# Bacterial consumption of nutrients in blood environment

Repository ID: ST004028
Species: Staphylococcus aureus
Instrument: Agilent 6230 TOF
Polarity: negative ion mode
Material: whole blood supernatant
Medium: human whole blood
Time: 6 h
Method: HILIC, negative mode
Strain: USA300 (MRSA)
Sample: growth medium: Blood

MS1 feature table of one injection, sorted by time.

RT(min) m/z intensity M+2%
12.99 340.925 1.6e4 69
12.99 206.962 1.6e4 -
12.99 414.887 1.1e4 -
12.99 410.892 9.8e3 -
13.00 262.938 7.6e3 -
13.02 276.946 1.1e4 -
13.02 358.921 1.0e4 -
13.04 314.924 3.2e4 -
13.04 224.944 1.6e4 -
13.04 326.921 1.2e4 -
13.04 299.933 9.2e3 -
13.04 400.904 8.9e3 -
13.04 110.991 8.4e3 -
13.04 236.965 7.1e3 -
13.05 144.923 2.4e4 -
13.05 1021.581 1.3e4 -
13.05 196.955 6.7e3 -
13.07 318.920 1.3e4 -
13.07 366.916 7.4e3 -
13.07 176.834 6.6e3 -
13.09 178.960 1.9e4 -
13.09 394.893 8.7e3 -
13.09 528.847 6.0e3 -
13.10 300.923 2.5e4 -
13.10 416.895 7.8e3 -
13.10 398.892 7.4e3 -
13.12 63.982 7.7e3 -
13.12 434.877 6.8e3 -
13.14 283.005 1.5e4 -
13.14 294.930 7.3e3 -
13.15 212.964 2.0e4 -
13.15 194.969 1.7e4 -
13.15 232.942 1.6e4 -
13.17 211.969 1.2e4 -
13.17 296.962 7.2e3 -
13.19 128.967 1.8e4 -
13.19 416.904 8.0e3 -
13.20 302.913 9.9e3 -
13.20 388.887 7.9e3 -
13.20 296.956 7.4e3 -
13.22 306.931 1.2e4 -
13.22 1022.579 8.7e3 -
13.22 110.998 6.1e3 -
13.24 186.968 6.2e3 -
13.27 474.860 7.0e3 -
13.27 252.948 6.4e3 -
13.30 402.895 6.7e3 -
13.32 90.134 1.6e4 -
13.32 63.986 8.5e3 -
13.34 137.005 1.1e4 -
13.35 209.972 1.8e4 -
13.35 224.942 8.5e3 -
13.35 136.864 6.2e3 -
13.35 182.985 6.1e3 -
13.37 376.899 6.1e3 -
13.39 220.959 1.2e4 -
13.39 255.955 6.8e3 -
13.40 287.952 8.2e3 -
13.42 416.900 7.2e3 -
13.44 178.956 1.6e4 -
13.44 374.907 7.8e3 -
13.44 234.914 6.3e3 -
13.45 172.833 6.0e3 -
13.47 250.952 1.3e4 -
13.47 324.923 8.5e3 -
13.50 388.882 6.6e3 -
13.54 281.005 7.2e3 -
13.55 196.951 9.9e3 -
13.55 1022.592 8.3e3 -
13.55 476.860 6.9e3 -
13.55 366.916 6.0e3 -
13.57 524.839 6.0e3 -
13.60 394.893 8.3e3 -
13.62 240.947 9.3e3 -
13.62 326.910 7.3e3 -
13.64 410.887 7.1e3 -
13.64 346.900 6.6e3 -
13.64 127.987 6.6e3 -
13.64 436.875 6.5e3 -
13.65 213.019 9.8e3 -
13.65 308.927 7.6e3 -
13.65 498.842 6.0e3 -
13.67 388.887 6.8e3 -
13.69 232.930 1.5e4 -
13.69 137.003 9.5e3 -
13.69 1065.926 7.0e3 -
13.69 205.960 6.5e3 -
13.70 192.970 1.7e4 -
13.70 116.927 6.3e3 -
13.70 508.855 6.0e3 -
13.74 294.946 6.6e3 -
13.75 232.925 1.7e4 -
13.77 160.975 7.3e3 -
13.77 370.895 6.2e3 -
13.79 231.955 8.9e3 -
13.80 1038.002 8.6e3 -
13.82 194.963 1.9e4 -
13.84 362.913 7.3e3 -
13.84 266.982 7.1e3 -
13.85 160.972 7.9e3 -
